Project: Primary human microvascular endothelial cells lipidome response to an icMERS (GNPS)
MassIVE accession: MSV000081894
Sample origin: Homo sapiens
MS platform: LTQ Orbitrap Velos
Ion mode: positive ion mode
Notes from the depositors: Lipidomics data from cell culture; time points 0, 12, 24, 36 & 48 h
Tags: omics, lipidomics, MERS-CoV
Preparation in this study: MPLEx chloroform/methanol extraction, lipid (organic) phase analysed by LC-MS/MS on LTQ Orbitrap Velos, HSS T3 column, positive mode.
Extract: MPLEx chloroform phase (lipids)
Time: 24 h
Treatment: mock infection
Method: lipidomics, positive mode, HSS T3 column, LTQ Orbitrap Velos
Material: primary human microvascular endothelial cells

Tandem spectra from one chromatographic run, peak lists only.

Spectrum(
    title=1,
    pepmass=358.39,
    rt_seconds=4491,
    mass_to_charge=[220.043,231.289,297.256,300.362,312.341,323.329],
    y=[389,486,523,365,409,1000]
)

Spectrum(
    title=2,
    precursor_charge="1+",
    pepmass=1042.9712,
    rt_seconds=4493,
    mass_to_charge=[95.085,97.101,109.101,121.101,123.116,135.117,293.284,321.314,687.626,715.658],
    y=[120,85,98,88,56,77,82,170,1000,568]
)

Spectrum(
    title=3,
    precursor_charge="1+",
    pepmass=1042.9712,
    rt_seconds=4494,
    mass_to_charge=[631.631,659.677,687.711,715.757,743.752,1008.135,1025.453,1026.071],
    y=[29,54,1000,703,57,12,38,197]
)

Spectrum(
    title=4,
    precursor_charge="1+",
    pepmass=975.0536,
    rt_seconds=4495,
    mass_to_charge=[217.198,606.872,652.925,899.125,919.147,922.248,939.158,940.244,957.171,958.140],
    y=[66,63,62,127,196,325,170,530,1000,781]
)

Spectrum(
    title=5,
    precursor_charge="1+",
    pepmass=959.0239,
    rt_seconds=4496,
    mass_to_charge=[866.065,885.055,906.002,923.992,924.735,940.095,941.061,942.025],
    y=[19,29,140,1000,17,21,88,271]
)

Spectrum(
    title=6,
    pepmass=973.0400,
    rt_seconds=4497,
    mass_to_charge=[664.883,704.845,899.156,912.682,917.204,920.031,937.323,938.099,955.137,956.072],
    y=[253,87,73,84,71,114,115,377,1000,525]
)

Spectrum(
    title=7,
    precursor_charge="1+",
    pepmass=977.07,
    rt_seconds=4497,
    mass_to_charge=[145.912,187.084,313.736,819.115,911.165,920.480,920.803,921.813,934.946,959.015],
    y=[512,484,494,491,631,549,626,1000,651,613]
)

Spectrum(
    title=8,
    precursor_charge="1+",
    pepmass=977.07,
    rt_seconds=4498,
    mass_to_charge=[677.657,703.830,705.841,922.072,924.128,941.282,942.231,958.018,959.196,960.223],
    y=[53,34,71,188,23,115,71,22,1000,50]
)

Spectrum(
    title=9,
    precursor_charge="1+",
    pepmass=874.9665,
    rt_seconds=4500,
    mass_to_charge=[575.548,577.616,578.699,590.735,601.563,689.762,840.033,856.136,857.082,858.009],
    y=[113,46,47,47,68,44,105,65,427,1000]
)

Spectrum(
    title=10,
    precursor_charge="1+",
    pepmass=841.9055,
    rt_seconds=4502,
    mass_to_charge=[561.686,589.757,603.758,673.827,687.820,715.967,730.002,757.942,772.035,824.027],
    y=[107,91,123,111,156,115,107,122,125,1000]
)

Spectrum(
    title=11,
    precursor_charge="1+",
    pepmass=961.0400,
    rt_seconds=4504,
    mass_to_charge=[605.709,633.677,661.644,687.771,868.158,908.042,926.048,941.940,943.234,944.051],
    y=[21,15,41,38,16,146,1000,18,128,557]
)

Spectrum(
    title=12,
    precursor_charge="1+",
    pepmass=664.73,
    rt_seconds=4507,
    mass_to_charge=[353.433,646.828,647.879],
    y=[51,1000,520]
)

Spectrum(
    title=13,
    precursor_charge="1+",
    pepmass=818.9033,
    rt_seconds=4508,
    mass_to_charge=[496.530,534.761,562.683,580.706,622.831,633.719,664.885,772.921,800.966,801.948],
    y=[12,14,21,38,15,25,13,29,196,1000]
)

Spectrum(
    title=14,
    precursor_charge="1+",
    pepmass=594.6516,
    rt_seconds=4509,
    mass_to_charge=[272.288,282.334,300.368,440.529,520.664,538.644,539.437,576.733],
    y=[18,28,36,17,59,1000,12,23]
)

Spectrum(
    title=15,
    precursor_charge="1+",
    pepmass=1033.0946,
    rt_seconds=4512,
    mass_to_charge=[731.896,732.983,733.850,968.306,980.285,997.175,998.213,999.964,1015.229,1016.129],
    y=[279,266,334,395,252,206,296,438,1000,474]
)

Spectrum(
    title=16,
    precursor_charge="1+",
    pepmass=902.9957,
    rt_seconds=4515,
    mass_to_charge=[370.434,547.751,575.733,603.611,631.704,650.923,868.003,884.201,885.216,886.083],
    y=[44,25,32,313,26,31,34,101,333,1000]
)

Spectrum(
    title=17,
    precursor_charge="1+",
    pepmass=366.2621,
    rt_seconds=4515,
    mass_to_charge=[114.851,197.059,209.823,230.194,265.310,279.137,321.294,322.307,353.378,366.262],
    y=[153,1000,207,154,158,146,216,171,148,501]
)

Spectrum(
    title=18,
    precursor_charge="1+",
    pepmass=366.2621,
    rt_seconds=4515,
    mass_to_charge=[198.011,199.888,220.221,296.336,309.069,311.295,320.788,340.170,348.393,349.384],
    y=[100,80,80,81,1000,190,78,275,679,433]
)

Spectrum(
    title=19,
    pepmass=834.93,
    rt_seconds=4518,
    mass_to_charge=[474.406,535.558,549.730,563.513,577.582,638.771,680.794,789.093,816.960,818.013],
    y=[88,119,54,93,49,93,1000,47,249,448]
)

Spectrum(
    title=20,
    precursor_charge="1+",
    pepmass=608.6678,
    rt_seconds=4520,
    mass_to_charge=[282.315,296.330,310.346,338.377,352.393,454.498,520.580,538.591,590.658,608.669],
    y=[350,48,13,16,42,17,137,23,38,1000]
)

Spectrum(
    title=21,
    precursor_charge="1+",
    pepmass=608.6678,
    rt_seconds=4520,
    mass_to_charge=[268.319,282.322,296.353,352.429,370.438,454.519,520.625,538.739,590.703,591.722],
    y=[69,1000,244,110,81,135,893,97,413,188]
)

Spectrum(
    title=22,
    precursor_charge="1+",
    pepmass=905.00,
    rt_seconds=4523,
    mass_to_charge=[197.244,356.391,577.591,603.545,604.615,605.683,631.605,886.266,887.243,887.999],
    y=[29,54,44,83,77,218,38,118,429,1000]
)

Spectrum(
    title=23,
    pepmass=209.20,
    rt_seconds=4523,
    mass_to_charge=[139.105,149.074,167.051,168.105,182.200,189.832,191.038,206.258],
    y=[153,1000,563,25,132,24,889,16]
)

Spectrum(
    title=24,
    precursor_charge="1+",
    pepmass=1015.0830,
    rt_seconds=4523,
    mass_to_charge=[95.085,125.001,177.026,186.847,354.987,551.252,651.094,769.222,852.149,997.066],
    y=[738,591,594,562,600,685,669,611,577,1000]
)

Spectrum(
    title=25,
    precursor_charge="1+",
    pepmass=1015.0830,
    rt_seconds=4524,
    mass_to_charge=[659.686,687.834,715.860,955.088,959.156,962.229,979.123,980.125,997.220,998.101],
    y=[138,164,127,72,149,82,137,350,1000,401]
)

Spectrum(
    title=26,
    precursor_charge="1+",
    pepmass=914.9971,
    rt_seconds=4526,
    mass_to_charge=[620.761,816.939,831.099,857.043,859.078,872.993,879.118,880.064,897.094,898.092],
    y=[71,252,115,94,109,66,116,343,907,1000]
)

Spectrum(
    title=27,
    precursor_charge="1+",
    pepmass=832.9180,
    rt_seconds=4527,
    mass_to_charge=[97.100,124.999,184.073,272.294,296.331,300.325,328.357,356.388,814.907,832.921],
    y=[29,46,955,60,48,177,44,136,60,1000]
)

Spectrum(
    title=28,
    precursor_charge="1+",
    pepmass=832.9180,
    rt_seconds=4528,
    mass_to_charge=[184.060,300.310,328.321,338.372,552.641,772.994,786.975,797.937,814.999,815.976],
    y=[91,138,70,25,47,27,70,33,527,1000]
)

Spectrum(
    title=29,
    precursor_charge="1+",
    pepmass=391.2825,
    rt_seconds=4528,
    mass_to_charge=[113.066,149.043,166.972,261.187,279.150,373.438],
    y=[279,1000,235,124,885,35]
)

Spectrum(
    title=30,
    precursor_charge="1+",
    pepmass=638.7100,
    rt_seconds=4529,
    mass_to_charge=[353.346,357.428,358.387,359.114,619.746,620.741],
    y=[10,1000,568,17,73,70]
)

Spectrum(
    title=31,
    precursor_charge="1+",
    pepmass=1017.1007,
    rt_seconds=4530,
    mass_to_charge=[689.931,941.255,961.143,962.060,964.121,981.153,982.233,998.536,999.253,1000.203],
    y=[67,128,86,76,302,104,572,74,750,1000]
)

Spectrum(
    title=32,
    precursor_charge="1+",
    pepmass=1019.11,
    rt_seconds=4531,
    mass_to_charge=[605.633,691.799,717.844,719.805,745.925,964.119,983.168,984.250,1001.204,1002.228],
    y=[182,62,226,188,171,102,144,85,1000,90]
)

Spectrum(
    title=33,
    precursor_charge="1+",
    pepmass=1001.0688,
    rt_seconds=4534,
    mass_to_charge=[132.104,243.174,344.945,538.586,576.359,600.617,675.122,912.562,927.032,933.981],
    y=[396,630,379,444,334,355,459,409,1000,346]
)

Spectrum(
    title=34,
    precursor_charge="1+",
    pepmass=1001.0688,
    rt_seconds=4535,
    mass_to_charge=[538.581,908.054,927.105,948.085,955.021,965.110,966.097,966.865,983.088,984.051],
    y=[18,18,92,112,14,80,1000,26,252,248]
)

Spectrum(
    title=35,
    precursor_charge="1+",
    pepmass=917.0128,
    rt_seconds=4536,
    mass_to_charge=[300.314,342.357,818.131,818.918,856.894,881.249,881.972,898.267,899.189,900.004],
    y=[22,35,32,21,23,36,116,69,435,1000]
)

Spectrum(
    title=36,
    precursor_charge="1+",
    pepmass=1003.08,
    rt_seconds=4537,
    mass_to_charge=[660.940,928.964,939.976,947.063,950.118,967.149,968.135,971.044,984.984,986.045],
    y=[16,57,34,41,135,63,1000,17,198,739]
)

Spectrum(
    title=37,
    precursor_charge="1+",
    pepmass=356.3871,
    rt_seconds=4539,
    mass_to_charge=[282.208,285.136,296.328,297.258,299.060,309.358,314.957,320.203,328.362,340.319],
    y=[591,371,1000,410,349,313,411,284,624,413]
)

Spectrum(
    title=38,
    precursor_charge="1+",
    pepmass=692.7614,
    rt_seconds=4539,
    mass_to_charge=[272.294,282.315,352.393,356.388,380.424,520.580,604.674,674.753,675.756,692.763],
    y=[9,143,46,9,42,9,15,46,20,1000]
)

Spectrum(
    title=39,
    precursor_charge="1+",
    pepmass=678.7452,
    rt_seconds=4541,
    mass_to_charge=[272.311,300.338,310.357,338.387,340.418,356.412,548.680,590.823,660.937,661.777],
    y=[974,1000,147,96,84,159,51,48,74,76]
)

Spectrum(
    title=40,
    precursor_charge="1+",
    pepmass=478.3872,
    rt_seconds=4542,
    mass_to_charge=[168.124,338.349,407.194,418.718,420.498,421.371,442.744,460.337,461.338,469.412],
    y=[62,84,85,76,108,82,102,1000,241,57]
)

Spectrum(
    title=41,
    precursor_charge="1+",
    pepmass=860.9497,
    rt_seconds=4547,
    mass_to_charge=[184.150,300.311,338.369,356.411,576.689,842.504,843.899],
    y=[24,46,10,82,10,46,1000]
)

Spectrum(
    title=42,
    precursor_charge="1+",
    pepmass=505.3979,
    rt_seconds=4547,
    mass_to_charge=[151.176,322.068,327.353,412.216,445.425,469.549,487.523,488.396,489.341,497.166],
    y=[178,108,81,76,132,106,1000,318,88,382]
)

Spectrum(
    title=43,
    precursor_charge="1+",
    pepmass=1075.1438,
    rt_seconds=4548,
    mass_to_charge=[987.384,992.300,997.931,1010.184,1012.305,1022.397,1027.978,1040.193,1057.267,1058.309],
    y=[255,362,614,605,321,219,1000,368,962,676]
)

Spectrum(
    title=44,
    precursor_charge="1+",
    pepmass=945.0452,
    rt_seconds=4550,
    mass_to_charge=[636.943,676.906,885.216,895.150,899.161,909.268,910.170,926.008,927.079,928.082],
    y=[17,25,18,19,23,25,70,60,354,1000]
)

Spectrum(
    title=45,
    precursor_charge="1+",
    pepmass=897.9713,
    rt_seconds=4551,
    mass_to_charge=[673.822,687.855,715.883,729.883,757.944,771.962,799.978,813.980,842.017,880.041],
    y=[112,108,116,110,106,114,118,138,133,1000]
)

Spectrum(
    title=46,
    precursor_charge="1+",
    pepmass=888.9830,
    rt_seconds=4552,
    mass_to_charge=[300.317,589.700,620.872,833.005,843.046,854.074,855.016,871.002,871.995,872.834],
    y=[70,56,29,23,24,24,42,296,1000,21]
)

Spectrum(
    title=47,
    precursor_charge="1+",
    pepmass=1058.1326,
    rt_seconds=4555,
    mass_to_charge=[759.889,787.845,996.030,1004.018,1005.319,1006.335,1023.364,1024.276,1041.209,1042.220],
    y=[85,170,74,133,90,240,94,650,672,1000]
)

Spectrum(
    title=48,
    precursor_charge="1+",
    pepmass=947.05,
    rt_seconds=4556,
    mass_to_charge=[356.413,372.405,606.570,675.747,884.016,912.047,928.158,929.148,930.071,947.053],
    y=[83,60,30,31,64,35,83,396,1000,530]
)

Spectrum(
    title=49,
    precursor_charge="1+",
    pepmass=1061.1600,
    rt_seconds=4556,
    mass_to_charge=[123.117,137.926,255.094,407.116,530.990,565.886,701.589,727.396,795.730,1043.072],
    y=[937,828,817,801,837,744,1000,884,921,931]
)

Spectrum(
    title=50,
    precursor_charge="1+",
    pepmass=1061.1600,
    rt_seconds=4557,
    mass_to_charge=[996.290,1005.176,1006.013,1008.285,1012.245,1025.236,1026.244,1043.189,1044.105,1061.166],
    y=[10,16,57,20,17,120,59,1000,41,189]
)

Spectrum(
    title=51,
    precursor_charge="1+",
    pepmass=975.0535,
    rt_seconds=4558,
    mass_to_charge=[201.144,259.150,721.884,891.011,912.055,919.135,922.149,940.239,957.137,958.171],
    y=[68,57,22,18,19,31,17,40,128,1000]
)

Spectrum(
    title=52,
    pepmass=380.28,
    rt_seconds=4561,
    mass_to_charge=[152.137,210.188,211.203,268.135,288.220,306.277,352.289,362.380,363.307,364.121],
    y=[68,54,57,63,80,59,139,1000,342,108]
)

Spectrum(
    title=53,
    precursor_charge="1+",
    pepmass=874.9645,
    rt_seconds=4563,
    mass_to_charge=[562.744,575.569,577.660,590.787,601.670,603.698,618.826,689.679,857.070,858.001],
    y=[71,56,28,54,68,39,25,30,417,1000]
)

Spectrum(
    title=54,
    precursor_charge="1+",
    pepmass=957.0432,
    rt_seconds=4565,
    mass_to_charge=[830.852,859.041,873.054,899.078,915.187,920.994,922.065,923.133,939.088,940.064],
    y=[51,179,84,87,60,90,300,63,653,1000]
)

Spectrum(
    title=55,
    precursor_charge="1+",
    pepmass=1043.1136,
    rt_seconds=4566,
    mass_to_charge=[538.841,687.784,715.844,969.264,990.220,1008.170,1008.810,1024.669,1025.280,1026.246],
    y=[20,19,16,74,121,1000,18,18,187,242]
)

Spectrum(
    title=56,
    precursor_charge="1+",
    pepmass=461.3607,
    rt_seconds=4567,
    mass_to_charge=[85.095,99.108,141.069,148.982,155.130,289.099,303.108,307.171,321.204,443.467],
    y=[420,564,791,137,730,1000,877,436,281,103]
)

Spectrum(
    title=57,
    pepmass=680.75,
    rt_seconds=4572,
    mass_to_charge=[338.376,339.380,356.388,357.391,358.394,680.759],
    y=[13,18,471,1000,509,22]
)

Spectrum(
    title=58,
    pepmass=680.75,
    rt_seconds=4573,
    mass_to_charge=[357.425,358.391],
    y=[1000,521]
)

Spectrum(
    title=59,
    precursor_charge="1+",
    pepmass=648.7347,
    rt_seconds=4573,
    mass_to_charge=[282.315,648.737],
    y=[10,1000]
)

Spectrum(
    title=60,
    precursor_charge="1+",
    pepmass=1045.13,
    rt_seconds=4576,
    mass_to_charge=[245.092,940.181,971.112,982.349,989.142,992.173,1008.315,1010.151,1027.320,1028.188],
    y=[20,21,59,22,48,139,21,1000,167,903]
)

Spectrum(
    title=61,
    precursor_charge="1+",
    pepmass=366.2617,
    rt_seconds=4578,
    mass_to_charge=[148.105,168.826,254.044,306.006,307.355,308.999,311.258,340.165,348.384,349.315],
    y=[51,55,51,123,78,1000,264,338,325,189]
)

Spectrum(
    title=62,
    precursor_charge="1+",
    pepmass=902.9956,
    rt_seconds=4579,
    mass_to_charge=[590.783,591.874,603.633,646.868,647.820,884.372,885.188,886.110],
    y=[105,77,120,66,50,32,327,1000]
)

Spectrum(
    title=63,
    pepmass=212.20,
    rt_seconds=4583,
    mass_to_charge=[57.971,100.061,123.163,126.119,141.144,150.148,152.182,154.166,194.241,195.217],
    y=[334,448,269,291,1000,241,833,256,334,754]
)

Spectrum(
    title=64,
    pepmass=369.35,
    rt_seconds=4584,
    mass_to_charge=[135.104,147.118,161.133,189.205,203.144,233.220,243.237,259.232,287.251,352.396],
    y=[533,429,563,442,393,657,1000,384,537,530]
)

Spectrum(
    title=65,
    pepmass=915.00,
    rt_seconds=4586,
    mass_to_charge=[645.882,879.010,880.067,886.152,896.992,898.001],
    y=[51,109,186,58,714,1000]
)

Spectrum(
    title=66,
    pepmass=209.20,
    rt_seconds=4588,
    mass_to_charge=[100.070,121.117,139.165,149.057,167.080,191.065],
    y=[34,14,126,1000,440,769]
)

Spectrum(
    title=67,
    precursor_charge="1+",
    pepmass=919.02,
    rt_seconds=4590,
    mass_to_charge=[282.317,338.378,356.388,576.633,590.650,671.797,858.934,872.941,900.015,901.009],
    y=[499,1000,655,418,443,416,577,977,970,453]
)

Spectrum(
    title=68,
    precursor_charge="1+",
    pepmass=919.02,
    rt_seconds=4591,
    mass_to_charge=[577.895,590.834,638.861,663.005,680.920,859.076,873.074,900.454,901.180,902.112],
    y=[74,143,72,75,127,122,100,113,333,1000]
)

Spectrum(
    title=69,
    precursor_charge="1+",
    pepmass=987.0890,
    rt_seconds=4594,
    mass_to_charge=[356.385,370.315,631.664,659.689,687.857,730.826,952.149,967.981,969.131,970.127],
    y=[47,67,82,63,103,41,61,41,381,1000]
)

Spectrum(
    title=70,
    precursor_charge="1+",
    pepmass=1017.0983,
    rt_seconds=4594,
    mass_to_charge=[201.127,235.063,369.912,428.735,498.823,515.996,600.127,633.313,670.460,686.477],
    y=[1000,303,337,258,334,291,244,304,311,287]
)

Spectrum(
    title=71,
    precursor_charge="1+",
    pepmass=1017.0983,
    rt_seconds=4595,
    mass_to_charge=[954.205,964.225,982.172,1000.119],
    y=[12,33,37,1000]
)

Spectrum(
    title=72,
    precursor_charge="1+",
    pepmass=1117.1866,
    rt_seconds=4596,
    mass_to_charge=[1010.235,1034.357,1046.280,1052.309,1054.445,1064.362,1066.496,1082.247,1099.355,1100.182],
    y=[199,406,277,583,335,724,250,839,1000,313]
)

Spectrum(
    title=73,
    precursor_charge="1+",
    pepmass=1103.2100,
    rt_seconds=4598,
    mass_to_charge=[1048.070,1050.211,1054.172,1067.209,1068.219,1083.633,1085.239,1086.266],
    y=[22,18,14,114,93,14,1000,57]
)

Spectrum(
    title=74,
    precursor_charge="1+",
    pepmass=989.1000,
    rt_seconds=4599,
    mass_to_charge=[253.272,633.867,661.756,687.727,926.318,943.061,953.267,957.208,971.238,972.139],
    y=[47,74,58,48,96,52,67,50,656,1000]
)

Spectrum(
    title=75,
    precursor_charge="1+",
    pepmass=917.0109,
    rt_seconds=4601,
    mass_to_charge=[356.423,594.835,636.865,647.707,661.928,882.179,883.139,898.149,899.356,900.197],
    y=[52,22,27,22,20,47,24,28,449,1000]
)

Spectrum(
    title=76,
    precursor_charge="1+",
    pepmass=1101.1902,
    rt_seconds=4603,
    mass_to_charge=[829.872,849.808,1025.232,1026.388,1038.451,1048.411,1065.346,1066.297,1083.396,1084.301],
    y=[79,83,88,77,66,366,62,944,549,1000]
)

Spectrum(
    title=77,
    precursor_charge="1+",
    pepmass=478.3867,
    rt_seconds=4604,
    mass_to_charge=[102.114,124.072,168.057,401.117,418.300,433.433,437.416,446.279,460.420,461.351],
    y=[273,97,114,131,129,160,103,98,1000,917]
)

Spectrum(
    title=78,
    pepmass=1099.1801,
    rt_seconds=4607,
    mass_to_charge=[493.557,577.671,1011.335,1026.217,1046.295,1063.656,1064.339,1065.221,1081.139,1082.304],
    y=[47,54,51,51,106,187,699,57,551,1000]
)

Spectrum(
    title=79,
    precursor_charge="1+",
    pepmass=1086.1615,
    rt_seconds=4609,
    mass_to_charge=[994.380,1001.637,1013.369,1031.164,1034.272,1051.142,1052.225,1056.427,1069.493,1070.262],
    y=[14,14,39,31,139,40,1000,17,214,514]
)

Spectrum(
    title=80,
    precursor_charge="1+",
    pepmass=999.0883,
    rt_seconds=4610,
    mass_to_charge=[901.147,914.991,941.055,943.149,956.920,963.286,964.196,969.152,981.100,982.222],
    y=[290,96,101,142,101,137,326,59,1000,813]
)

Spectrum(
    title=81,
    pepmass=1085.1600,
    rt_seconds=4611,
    mass_to_charge=[832.768,992.258,1011.271,1024.929,1032.172,1050.158,1050.951,1067.241,1068.195],
    y=[13,20,47,14,187,1000,15,131,255]
)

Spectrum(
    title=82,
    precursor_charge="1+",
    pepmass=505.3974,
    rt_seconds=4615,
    mass_to_charge=[193.202,239.243,281.178,445.335,446.392,448.505,464.143,467.526,487.542,488.460],
    y=[267,121,118,184,196,178,120,102,1000,354]
)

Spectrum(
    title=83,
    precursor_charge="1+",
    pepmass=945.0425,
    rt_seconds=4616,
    mass_to_charge=[622.741,885.048,899.182,910.140,926.010,927.133,928.039,928.703],
    y=[13,10,22,14,30,178,1000,13]
)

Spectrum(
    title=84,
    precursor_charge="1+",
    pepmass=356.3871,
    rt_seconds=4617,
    mass_to_charge=[300.271,338.406],
    y=[29,1000]
)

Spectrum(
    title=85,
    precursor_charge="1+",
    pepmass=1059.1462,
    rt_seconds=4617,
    mass_to_charge=[179.215,201.128,201.838,244.088,299.031,326.398,375.181,575.758,987.110,1041.132],
    y=[538,1000,563,708,589,728,524,525,545,554]
)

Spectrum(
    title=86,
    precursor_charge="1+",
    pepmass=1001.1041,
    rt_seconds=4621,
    mass_to_charge=[703.877,901.029,902.287,903.149,941.180,965.144,966.166,971.456,983.054,984.210],
    y=[34,51,31,54,34,36,141,33,367,1000]
)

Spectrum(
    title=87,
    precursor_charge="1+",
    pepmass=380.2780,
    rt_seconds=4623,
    mass_to_charge=[213.061,253.251,268.739,281.297,289.157,320.129,322.363,349.387,362.432,363.329],
    y=[127,101,93,170,153,270,170,86,1000,613]
)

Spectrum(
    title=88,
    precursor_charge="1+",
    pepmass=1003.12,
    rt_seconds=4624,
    mass_to_charge=[638.717,693.919,843.038,909.846,943.987,947.267,968.075,971.318,985.081,986.158],
    y=[149,147,128,87,93,160,104,103,455,1000]
)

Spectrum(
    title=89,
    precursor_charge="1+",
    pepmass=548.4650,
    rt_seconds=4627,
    mass_to_charge=[149.984,177.046,191.178,194.013,256.929,257.885,264.272,333.112,490.332,524.570],
    y=[144,133,183,153,150,130,257,145,1000,144]
)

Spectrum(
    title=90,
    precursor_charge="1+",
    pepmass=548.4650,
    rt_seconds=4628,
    mass_to_charge=[282.308,312.346,313.273,464.529,475.528,490.514,491.256,513.555,530.390,531.451],
    y=[123,146,152,120,132,1000,141,260,956,734]
)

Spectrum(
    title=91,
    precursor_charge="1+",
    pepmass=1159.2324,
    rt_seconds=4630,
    mass_to_charge=[1034.166,1061.297,1076.743,1094.107,1104.122,1106.350,1110.283,1121.473,1141.373,1142.267],
    y=[231,188,227,348,320,466,217,335,1000,384]
)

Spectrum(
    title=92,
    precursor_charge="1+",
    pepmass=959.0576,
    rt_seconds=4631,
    mass_to_charge=[646.756,647.813,941.120,942.098],
    y=[433,244,687,1000]
)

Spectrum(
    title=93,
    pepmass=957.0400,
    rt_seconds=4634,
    mass_to_charge=[632.848,687.784,921.096,922.199,923.175,926.254,927.334,937.886,939.133,940.159],
    y=[19,28,52,164,23,28,24,24,381,1000]
)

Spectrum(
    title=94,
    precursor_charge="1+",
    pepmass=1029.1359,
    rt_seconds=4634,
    mass_to_charge=[109.102,182.116,239.239,278.231,476.995,535.676,586.309,895.173,1019.978,1029.126],
    y=[87,62,67,62,72,74,75,62,67,1000]
)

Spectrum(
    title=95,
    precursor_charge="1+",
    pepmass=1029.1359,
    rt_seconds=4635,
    mass_to_charge=[253.207,314.393,356.435,971.190,993.230,994.308,998.987,1010.206,1011.185,1012.088],
    y=[41,38,47,57,70,55,56,90,467,1000]
)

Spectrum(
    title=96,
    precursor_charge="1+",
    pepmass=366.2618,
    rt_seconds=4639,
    mass_to_charge=[197.073,200.157,309.046,311.271,322.377,330.262,336.405,340.079,348.287,349.393],
    y=[63,74,1000,110,103,63,53,411,385,338]
)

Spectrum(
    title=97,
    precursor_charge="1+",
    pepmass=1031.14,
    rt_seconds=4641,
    mass_to_charge=[372.455,444.527,624.792,860.206,933.047,968.235,995.558,1003.059,1013.102,1014.190],
    y=[39,27,24,37,25,36,49,35,313,1000]
)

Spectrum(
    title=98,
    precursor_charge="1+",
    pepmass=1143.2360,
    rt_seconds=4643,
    mass_to_charge=[1031.116,1046.376,1067.349,1088.050,1090.360,1107.484,1108.344,1125.394,1126.199,1143.248],
    y=[61,65,143,90,138,122,222,554,170,1000]
)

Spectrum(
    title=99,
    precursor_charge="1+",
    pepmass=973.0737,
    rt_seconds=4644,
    mass_to_charge=[396.396,646.807,650.780,660.901,673.805,678.001,743.873,912.708,955.283,956.294],
    y=[165,158,136,227,224,236,179,172,1000,949]
)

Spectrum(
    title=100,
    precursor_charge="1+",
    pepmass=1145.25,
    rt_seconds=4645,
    mass_to_charge=[891.940,892.711,1034.247,1047.369,1085.365,1090.190,1092.624,1110.306,1127.279,1128.184],
    y=[62,65,90,54,64,243,53,51,1000,115]
)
